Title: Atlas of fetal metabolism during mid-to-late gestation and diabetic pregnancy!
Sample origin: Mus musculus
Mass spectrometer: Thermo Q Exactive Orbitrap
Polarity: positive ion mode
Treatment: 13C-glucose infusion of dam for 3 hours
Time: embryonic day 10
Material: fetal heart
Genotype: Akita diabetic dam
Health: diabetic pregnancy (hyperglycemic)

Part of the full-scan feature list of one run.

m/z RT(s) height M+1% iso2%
324.2388 99 1.2e6 - -
105.0707 99 1.2e6 - -
105.0696 99 1.1e6 - -
245.2269 99 1.1e6 - -
270.2434 99 1.1e6 - -
382.2809 99 9.3e5 - -
442.3389 99 9.0e5 - -
430.2040 99 8.6e5 - -
269.2117 99 7.5e5 - -
295.2275 99 6.9e5 - -
340.2700 99 6.8e5 - -
432.2388 99 6.7e5 - -
417.1551 99 6.4e5 - -
358.3686 99 6.1e5 - -
368.3017 99 6.1e5 - -
666.4386 99 5.9e5 - -
385.1652 99 5.6e5 - -
295.2750 99 5.2e5 - -
354.2282 99 5.2e5 - -
488.3595 99 5.0e5 - -
282.2171 99 5.0e5 - -
397.2594 99 4.7e5 - -
280.2005 99 4.5e5 - -
369.1706 99 4.4e5 - -
283.1555 99 4.2e5 - -
101.0507 99 4.1e5 - -
247.2427 99 4.1e5 - -
310.2592 99 4.0e5 - -
288.1810 99 4.0e5 - -
219.1877 99 4.0e5 - -
308.2799 99 3.9e5 - -
482.4062 99 3.6e5 - -
254.2486 99 2.9e5 - -
288.2901 102 1.2e8 20 2
419.1708 102 1.5e7 24 4
420.2025 102 9.8e6 23 4
436.1974 102 7.6e6 28 5
283.1182 102 6.3e6 18 -
314.2695 102 5.3e6 21 -
401.1603 102 5.0e6 26 -
294.2433 102 4.4e6 21 -
228.2327 102 3.1e6 14 -
312.2538 102 2.1e6 16 -
310.2383 102 2.1e6 18 -
272.1863 102 1.7e6 - -
326.2543 102 1.5e6 - -
292.2276 102 1.4e6 - -
200.2014 102 1.4e6 - -
418.1868 102 1.3e6 - -
119.0489 102 1.3e6 - -
524.3720 102 1.2e6 - -
242.1756 102 1.2e6 - -
309.2278 102 1.1e6 - -
249.1701 102 1.1e6 - -
481.4738 102 1.0e6 43 -
544.3412 102 9.5e5 - -
426.3585 102 8.8e5 - -
266.1968 102 8.5e5 - -
511.5210 102 8.0e5 - -
308.2224 102 7.0e5 - -
507.4900 102 6.9e5 - -
282.3422 102 6.2e5 - -
198.1857 102 6.1e5 - -
307.2386 102 6.1e5 - -
326.2333 102 5.9e5 - -
282.4105 102 5.8e5 - -
171.1019 102 5.8e5 - -
399.1449 102 4.7e5 - -
280.3262 102 4.7e5 - -
279.2326 102 4.5e5 - -
319.1887 102 3.9e5 - -
280.2956 102 3.8e5 - -
71.0855 102 3.3e5 - -
338.2050 102 3.2e5 - -
332.2802 102 3.2e5 - -
272.2590 102 2.9e5 - -
251.1859 105 2.8e6 16 -
180.1598 105 2.7e6 - -
400.3430 105 2.7e6 24 -
258.2797 105 2.6e6 20 -
520.3409 105 1.5e6 28 -
328.2487 105 1.3e6 - -
276.2328 105 1.3e6 - -
282.2248 105 1.2e6 32 -
280.2098 105 1.0e6 - -
255.1597 105 8.1e5 - -
404.1139 105 7.5e5 - -
404.2909 105 7.0e5 - -
424.3428 105 7.0e5 - -
304.2851 105 6.4e5 - -
288.3410 105 6.2e5 - -
332.3164 105 6.2e5 - -
200.1650 105 6.1e5 - -
370.2961 105 5.0e5 - -
398.3273 105 5.0e5 - -
238.1210 105 4.7e5 - -
267.1596 105 4.5e5 - -
279.0940 105 4.1e5 - -
239.1647 105 4.0e5 - -
79.0221 105 4.0e5 - -
231.1597 105 3.8e5 - -
290.2119 105 3.5e5 - -
153.0913 105 3.4e5 - -
183.1384 105 3.4e5 - -
214.1806 105 3.2e5 - -
302.2694 105 3.0e5 - -
163.1332 107 8.2e6 9 -
496.3407 107 3.1e6 25 -
360.2022 107 1.8e6 - -
186.1493 107 1.8e6 - -
372.3115 107 1.3e6 - -
271.1784 107 7.8e5 - -
288.2343 107 6.8e5 - -
522.3570 107 6.5e5 - -
181.1227 107 6.1e5 - -
262.1655 107 6.0e5 - -
191.1281 107 6.0e5 - -
199.1333 107 5.9e5 - -
115.0759 107 5.7e5 - -
123.0809 107 5.5e5 - -
435.1664 107 4.5e5 - -
195.1384 107 4.3e5 - -
329.3170 107 3.4e5 - -
169.0863 107 3.1e5 - -
241.1916 110 1.4e7 14 -
172.1336 110 1.1e7 9 -
230.2484 110 5.7e6 15 -
301.2854 110 1.8e6 - -
212.1651 110 1.4e6 - -
171.1496 110 1.2e6 - -
244.1915 110 1.2e6 - -
469.1765 110 1.0e6 - -
155.1070 110 9.6e5 - -
109.1018 110 8.7e5 - -
215.1283 110 7.1e5 - -
344.2800 110 5.3e5 - -
141.0913 110 5.2e5 - -
388.2549 110 5.2e5 - -
433.1504 110 4.7e5 - -
224.1649 110 4.3e5 - -
182.1546 110 4.2e5 - -
221.1653 110 4.1e5 - -
169.1227 110 3.9e5 - -
229.1440 110 3.9e5 - -
213.1490 110 3.6e5 - -
278.1606 110 3.1e5 - -
135.1019 113 8.6e6 5 4
229.1915 113 5.7e6 11 -
221.1703 113 3.2e6 33 -
190.1444 113 2.7e6 - -
158.1180 113 2.1e6 - -
152.1285 113 1.9e6 - -
193.1440 113 1.8e6 - -
210.1704 113 1.1e6 - -
434.1817 113 1.1e6 - -
343.2959 113 1.0e6 - -
170.1544 113 9.9e5 - -
344.2284 113 8.0e5 - -
450.1766 113 7.5e5 - -
188.1652 113 6.6e5 - -
211.1333 113 4.1e5 - -
441.3331 113 4.1e5 - -
117.0915 113 3.0e5 - -
192.1599 116 4.8e8 10 -
302.1966 116 1.1e7 - -
215.1758 116 1.7e6 - -
449.1449 116 9.1e5 - -
285.2905 116 8.1e5 - -
241.1075 116 6.4e5 - -
230.1755 116 4.7e5 - -
274.1656 116 4.4e5 - -
185.1176 116 3.4e5 - -
186.1128 116 3.2e5 - -
197.1176 116 2.9e5 - -
201.1602 118 1.4e8 11 -
184.1338 118 1.0e7 11 -
174.1493 118 4.6e6 - -
195.1232 118 4.4e6 - -
256.1313 118 3.9e6 - -
160.1336 118 2.9e6 - -
192.1295 118 1.9e6 10 -
301.1287 118 1.8e6 - -
192.2292 118 1.8e6 - -
156.1387 118 1.8e6 - -
114.0918 118 1.5e6 - -
223.1421 118 1.4e6 - -
247.1670 118 1.2e6 - -
275.1430 118 1.0e6 - -
192.1757 118 9.9e5 - -
285.1338 118 9.2e5 - -
138.1281 118 8.0e5 - -
202.1574 118 7.7e5 - -
228.1601 118 7.6e5 - -
302.1604 118 7.2e5 - -
218.1392 118 6.3e5 - -
216.1601 118 6.0e5 - -
310.2231 118 5.9e5 - -
142.1230 118 5.7e5 - -
204.1234 118 5.3e5 - -
192.1458 118 5.0e5 - -
139.1121 118 4.7e5 - -
288.2177 118 4.7e5 - -
183.1022 118 4.5e5 - -
318.1919 118 4.2e5 - -
121.1016 118 4.0e5 - -
244.1548 118 3.9e5 - -
218.1564 118 3.6e5 - -
226.1443 118 3.2e5 - -
200.1458 121 2.5e7 13 4
171.1132 121 1.6e6 - -
260.1862 121 6.7e5 - -
201.1301 121 3.7e5 - -
201.0852 121 3.2e5 - -
192.1914 124 6.8e5 - -
302.2460 124 4.0e5 - -
376.3428 124 3.9e5 - -
146.1179 127 3.9e5 - -
304.2615 127 3.9e5 - -
325.3218 127 3.3e5 - -
198.0531 131 1.1e7 6 1
181.0266 131 7.1e6 5 -
151.0969 131 1.5e6 - -
168.1235 131 9.4e5 - -
222.0531 131 5.4e5 - -
327.3375 131 4.2e5 - -
462.2992 131 3.4e5 - -
173.1290 133 4.8e5 - -
156.1024 133 4.2e5 - -
170.1180 137 2.2e6 11 6
208.1549 137 1.6e6 11 -
298.0974 137 7.8e5 14 -
218.1757 140 3.8e5 - -
272.2954 140 3.8e5 - -
120.0562 142 1.5e6 7 -
246.1706 146 1.1e6 11 -
223.1181 146 8.5e5 - -
240.1447 146 6.2e5 - -
202.1807 152 4.9e6 12 -
123.0559 152 4.2e6 6 -
244.2641 152 1.5e6 17 -
130.0868 155 5.9e5 8 -
153.0663 158 6.4e5 9 7
188.1288 164 3.1e6 9 -
104.0713 174 8.3e5 - -
234.0776 174 6.1e5 - -
232.1550 177 2.7e6 12 6
268.1046 205 4.3e6 13 3
134.0275 212 1.1e6 4 -
242.1004 212 7.8e5 10 -
220.1184 215 9.4e6 10 1
200.0923 215 1.2e6 11 -
136.0622 221 7.8e6 7 -
258.1705 228 9.8e5 13 -
210.1342 228 3.8e5 8 8
114.0668 231 3.4e6 4 -
218.1393 231 1.0e6 18 4
144.0659 231 3.2e5 10 -
132.0660 234 6.2e5 7 3
137.0812 241 1.3e6 - -
158.1180 241 7.8e5 9 -
162.0765 241 4.0e5 - -
166.0867 244 2.3e7 - -
167.0911 244 5.3e6 3 1
120.0813 244 2.6e6 8 -
184.1185 244 2.2e6 6 1
332.1708 244 6.7e5 16 -
241.1551 244 4.2e5 14 -
377.1747 244 3.1e5 17 -
189.0738 247 1.3e6 7 1
88.0765 253 1.2e6 5 -
119.0708 253 4.1e5 6 -
160.0973 253 3.0e5 13 -
137.0812 256 4.7e6 5 1
154.1078 256 1.6e6 6 -
262.1654 259 2.9e5 - -
132.1023 262 2.1e7 - -
137.0462 262 2.2e6 9 1
362.0866 265 1.5e6 15 5
298.1865 265 5.4e5 13 -
144.1023 269 2.3e6 7 -
268.1409 269 5.8e5 16 -
228.0983 269 3.5e5 13 -
204.0925 269 3.4e5 - -
204.1158 272 3.4e5 24 -
209.0925 275 1.4e6 11 -
121.0725 278 2.1e6 5 -
168.0771 278 4.1e5 10 -
204.2023 278 3.7e5 10 6
204.1235 282 5.5e7 11 7
132.1023 285 2.8e7 0 -
133.1056 285 2.0e6 4 -
86.0972 285 9.2e5 6 -
204.1135 285 4.2e5 8 -
343.1903 285 3.5e5 - -
204.1335 285 3.3e5 - -
204.1987 285 3.0e5 12 -
118.0868 288 7.1e7 6 -
219.0979 288 3.3e5 19 10
112.0512 291 8.7e5 6 -
118.0525 291 7.3e5 5 -
118.0831 291 4.1e5 - -
204.0468 291 3.9e5 - -
248.1498 294 8.7e6 13 3
118.0823 294 5.1e5 - -
118.1214 297 7.2e5 6 -
118.0912 297 4.6e5 - -
118.0727 297 4.5e5 5 -
118.0903 297 3.6e5 - -
150.0587 301 1.8e7 0 5
134.1179 301 4.5e6 7 1
133.0322 301 1.3e6 6 4
151.0620 301 1.2e6 3 -
118.0998 304 3.8e5 6 -
205.0977 310 4.2e6 12 -
188.0711 310 1.5e6 13 -
148.0608 314 7.8e5 6 -
138.0553 317 1.1e6 8 -
132.0660 317 3.4e5 - -
114.0556 317 3.4e5 7 -
350.1039 320 1.2e6 11 4
244.0933 323 1.1e6 13 4
405.1430 323 9.2e5 16 -
332.1474 323 6.4e5 11 -
434.1228 323 5.0e5 14 6
139.0506 323 3.7e5 5 -
201.0527 326 1.5e7 6 1
401.0980 326 2.0e6 11 3
423.0799 326 1.5e6 11 3
223.0346 326 1.4e6 6 -
304.1161 326 1.3e6 11 2
104.0713 326 1.3e6 - -
148.0972 326 8.5e5 6 -
218.0793 326 8.5e5 6 -
444.1386 326 4.4e5 18 7
318.1317 333 7.4e6 11 2
616.1779 333 4.2e5 45 11
330.1316 336 7.3e5 12 -
329.1745 336 4.7e5 13 5
130.0867 339 2.0e6 8 -
72.0817 339 7.0e5 5 -
378.1334 342 1.1e6 17 4
152.0570 342 7.8e5 9 -
116.0711 345 5.5e7 6 -
316.1160 345 1.7e6 11 -
70.0660 345 3.0e5 - -
116.0376 348 8.6e5 - -
116.0858 351 1.2e6 6 8
116.0586 351 9.0e5 - -
116.0555 351 7.2e5 6 21
116.0894 351 3.7e5 - -
160.0972 354 3.3e5 - -
116.0800 354 3.1e5 - -
116.0711 358 1.7e8 0 1
117.0744 358 1.1e7 14 2
231.1343 358 4.0e6 12 2
327.1588 358 2.3e6 13 4
70.0660 358 1.0e6 7 -
731.2412 358 5.2e5 48 -
189.1237 358 3.0e5 8 -
170.0927 361 2.6e6 7 -
116.0572 361 1.7e6 6 -
116.0878 361 9.2e5 7 -
116.0753 361 8.5e5 - -
138.0528 361 5.6e5 7 -
116.0624 361 4.5e5 - -
116.0782 361 3.3e5 - -
116.1046 364 1.8e6 6 -
116.0845 364 1.7e6 7 -
122.0815 364 1.4e6 - -
163.1161 364 1.3e6 - -
116.0535 364 7.4e5 13 -
116.1033 370 7.5e5 - -
136.0760 370 3.1e5 - -
182.0817 374 5.7e6 9 1
122.0817 374 4.0e6 5 -
162.0590 374 8.4e5 8 -
133.0611 374 5.3e5 5 -
116.0761 374 5.1e5 - -
165.0550 374 3.6e5 11 -
162.1128 377 1.2e8 8 1
160.1337 377 1.8e7 8 6
333.1694 377 5.1e5 10 -
163.1101 377 4.4e5 - -
146.1179 380 3.3e6 7 -
162.0893 380 9.9e5 7 -
162.1057 380 8.5e5 - -
162.0571 380 8.4e5 8 -
162.1037 380 3.3e5 - -
162.0859 380 3.2e5 - -
162.1691 384 4.6e5 20 -
175.1082 387 3.0e6 8 -
166.0536 387 1.3e6 6 4
260.0746 387 6.1e5 10 -
220.0821 390 4.6e5 11 -
104.0713 393 2.0e6 4 -
205.0689 406 1.5e6 13 6
168.0772 406 1.2e6 8 -
284.1345 406 5.9e5 16 8
158.1544 409 1.5e6 9 -
247.0583 409 6.4e5 - -
